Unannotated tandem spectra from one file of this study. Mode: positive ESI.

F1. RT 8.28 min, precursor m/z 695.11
    525.37[100]
    526.46[24]
    633.59[12]
    635.45[23]
    649.59[6]
    663.41[49]
    664.45[10]
    675.59[14]
    677.46[16]

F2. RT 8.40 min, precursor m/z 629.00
    567.64[6]
    569.52[55]
    571.56[86]
    583.55[53]
    585.41[11]
    609.59[25]
    610.36[41]
    611.48[100]

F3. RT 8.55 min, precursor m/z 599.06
    435.18[5]
    436.20[100]
    531.23[11]
    539.45[5]
    555.50[13]
    581.41[54]

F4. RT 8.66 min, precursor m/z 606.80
    301.27[11]
    329.29[27]
    435.32[6]
    437.32[100]
    438.33[17]
    495.23[6]
    517.45[11]
    545.50[28]
    547.44[47]
    549.39[14]
    551.30[33]
    561.46[13]
    587.46[47]
    588.44[20]
    589.49[30]

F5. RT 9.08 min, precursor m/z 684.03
    254.00[4]
    358.13[30]
    385.14[9]
    402.18[5]
    419.27[14]
    429.19[15]
    549.23[65]
    557.40[20]
    597.42[77]
    598.41[19]
    623.54[14]
    624.55[4]
    625.36[15]
    627.64[37]
    639.42[22]
    640.55[4]
    653.64[17]
    657.50[21]
    665.49[30]
    666.45[5]
    667.37[100]

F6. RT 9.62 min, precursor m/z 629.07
    569.49[55]
    571.51[100]
    583.54[44]
    585.55[22]
    610.50[28]
    611.48[95]

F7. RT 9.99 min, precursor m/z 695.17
    525.33[100]
    526.32[16]
    633.50[6]
    635.55[12]
    663.45[51]
    664.45[10]
    675.60[13]
    677.41[24]

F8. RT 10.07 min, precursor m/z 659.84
    525.45[4]
    559.45[4]
    571.55[13]
    598.51[17]
    599.53[30]
    600.46[36]
    601.54[55]
    602.58[30]
    614.59[9]
    640.68[9]
    641.53[100]
    642.55[26]

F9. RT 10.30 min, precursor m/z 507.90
    243.18[19]
    287.23[4]
    373.18[7]
    381.28[100]
    382.20[16]
    407.28[6]
    419.32[8]
    421.32[48]
    422.27[6]
    447.31[22]
    448.38[17]
    449.33[42]
    450.41[11]
    463.32[26]
    489.40[51]
    490.38[22]

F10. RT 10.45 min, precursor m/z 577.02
    488.45[4]
    517.45[37]
    518.50[14]
    519.46[20]
    532.55[3]
    558.47[25]
    559.40[100]
    560.18[3]

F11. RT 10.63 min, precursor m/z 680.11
    617.45[9]
    619.41[7]
    621.49[30]
    661.35[100]
    662.50[26]
    663.41[13]

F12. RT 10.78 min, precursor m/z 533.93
    433.32[4]
    445.36[6]
    447.36[7]
    465.35[29]
    473.42[32]
    474.39[31]
    475.35[58]
    476.37[15]
    477.32[4]
    487.42[24]
    488.37[14]
    489.33[12]
    501.32[4]
    514.55[7]
    515.37[100]
    516.37[45]
    517.34[16]

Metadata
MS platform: LTQ FT
Method: nanoDESI, m/z 500-2000
Run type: blank
Dataset: Microbial Sea Water Aerosol Wafer Collection NanoDESI-MS (CAICE)
